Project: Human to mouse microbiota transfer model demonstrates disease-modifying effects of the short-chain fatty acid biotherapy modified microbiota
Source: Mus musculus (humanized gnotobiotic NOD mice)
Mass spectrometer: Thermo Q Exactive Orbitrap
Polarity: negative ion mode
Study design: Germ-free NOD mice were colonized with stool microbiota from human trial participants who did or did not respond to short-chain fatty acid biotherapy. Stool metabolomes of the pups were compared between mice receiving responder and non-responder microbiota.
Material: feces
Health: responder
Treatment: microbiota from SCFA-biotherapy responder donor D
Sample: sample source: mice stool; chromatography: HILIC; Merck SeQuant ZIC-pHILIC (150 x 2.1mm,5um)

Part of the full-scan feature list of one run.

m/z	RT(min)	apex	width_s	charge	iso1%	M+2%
167.0434	15.01	7.2e5	12	-	-	-
286.0590	15.01	6.8e5	44	-	-	-
173.0927	15.01	5.3e5	14	-	-	-
94.0295	15.01	4.9e5	17	-	-	-
212.0562	15.01	3.6e5	14	-	-	-
124.0399	15.02	3.0e6	20	-	-	-
604.1716	15.02	1.3e6	10	1	26	-
144.0775	15.02	9.8e5	16	-	-	-
648.1638	15.02	8.8e5	10	-	-	-
125.0241	15.02	5.3e5	64	-	-	-
317.1468	15.02	4.5e5	20	-	-	-
271.1408	15.04	3.4e6	31	-	-	-
325.1253	15.04	9.8e5	12	-	-	-
87.0083	15.04	7.8e5	21	-	-	-
341.1427	15.04	5.1e5	11	-	-	-
248.0228	15.04	4.1e5	22	-	-	-
187.0360	15.04	3.5e5	27	-	-	-
315.1309	15.04	3.4e5	26	-	-	-
94.9804	15.05	3.3e6	14	-	-	-
196.0612	15.05	1.0e6	19	-	-	-
247.0931	15.05	9.5e5	26	-	-	-
266.0881	15.05	9.1e5	15	-	-	-
127.0510	15.05	6.2e5	12	-	-	-
519.1553	15.05	5.2e5	11	-	-	-
85.0292	15.05	5.1e5	15	-	-	-
464.2140	15.05	3.9e5	12	-	-	-
283.1047	15.05	3.7e5	15	-	-	-
288.0814	15.05	3.5e5	5	-	-	-
683.2233	15.07	2.5e6	11	1	28	9
528.1561	15.07	1.9e6	13	1	23	-
262.0927	15.07	7.9e5	14	-	-	-
582.1653	15.07	6.0e5	11	-	-	-
275.0883	15.07	3.7e5	12	-	-	-
363.0907	15.08	3.2e6	16	1	18	-
521.1709	15.08	2.5e6	13	1	21	-
199.0244	15.08	1.7e6	19	1	11	-
487.1773	15.08	1.7e6	10	-	-	-
227.0387	15.08	1.1e6	19	-	-	-
302.0547	15.08	9.5e5	16	-	-	-
543.1525	15.08	7.8e5	10	-	-	-
274.0556	15.08	6.5e5	27	-	-	-
155.0347	15.08	5.3e5	25	-	-	-
379.0584	15.08	3.8e5	13	-	-	-
559.1506	15.08	3.7e5	10	-	-	-
95.0135	15.08	3.5e5	21	-	-	-
431.1762	15.08	3.2e5	11	-	-	-
143.0347	15.10	3.0e6	51	-	-	-
660.2454	15.10	1.4e6	12	1	35	-
387.1148	15.10	8.1e5	27	-	-	-
160.0612	15.11	2.3e6	20	1	5	-
377.0847	15.11	1.7e6	14	-	-	-
149.0451	15.11	1.4e6	23	-	-	-
241.0936	15.11	1.2e6	15	-	-	-
242.0540	15.11	1.1e6	24	-	-	-
381.1007	15.11	6.8e5	13	-	-	-
85.0292	15.11	4.6e5	12	-	-	-
388.1465	15.11	4.4e5	15	-	-	-
341.1773	15.11	4.3e5	12	-	-	-
343.1613	15.11	3.3e5	7	-	-	-
229.0349	15.13	9.7e5	25	-	-	-
236.0772	15.13	7.6e5	20	-	-	-
371.1569	15.13	7.1e5	12	-	-	-
379.0824	15.13	6.1e5	15	-	-	-
404.1036	15.13	6.1e5	16	-	-	-
301.0785	15.13	5.7e5	36	-	-	-
162.0487	15.13	5.5e5	19	-	-	-
498.1923	15.13	4.2e5	10	-	-	-
132.0389	15.13	4.1e5	17	-	-	-
378.1040	15.13	3.6e5	25	-	-	-
245.0662	15.14	9.6e5	21	-	-	-
141.0041	15.14	6.1e5	16	-	-	-
404.1670	15.14	3.5e5	26	-	-	-
260.1246	15.16	3.1e6	13	1	12	-
153.0166	15.16	6.5e5	23	-	-	-
373.1594	15.16	6.2e5	15	-	-	-
162.0406	15.16	4.2e5	16	-	-	-
191.0557	15.17	1.3e6	32	-	-	-
340.1109	15.17	1.1e6	16	-	-	-
357.1412	15.17	9.9e5	17	-	-	-
239.0665	15.17	7.3e5	18	-	-	-
354.9931	15.17	4.9e5	15	-	-	-
158.0454	15.17	4.6e5	24	-	-	-
371.1200	15.17	3.9e5	16	-	-	-
314.0870	15.17	3.8e5	20	-	-	-
313.1512	15.17	3.3e5	23	-	-	-
447.2083	15.17	3.2e5	11	-	-	-
115.0398	15.19	5.3e5	29	-	-	-
269.0879	15.19	3.9e5	21	-	-	-
513.1211	15.19	3.8e5	10	-	-	-
111.0085	15.19	3.4e5	31	-	-	-
312.0725	15.19	3.3e5	17	-	-	-
332.1457	15.20	1.0e6	33	-	-	-
316.1146	15.20	8.7e5	36	-	-	-
266.0594	15.20	8.1e5	14	-	-	-
134.0342	15.20	5.2e5	14	-	-	-
528.1944	15.20	4.6e5	61	-	-	-
351.0695	15.20	4.3e5	13	-	-	-
360.1410	15.20	4.0e5	31	-	-	-
133.0333	15.22	2.4e6	15	-	-	-
218.0293	15.22	1.1e6	12	-	-	-
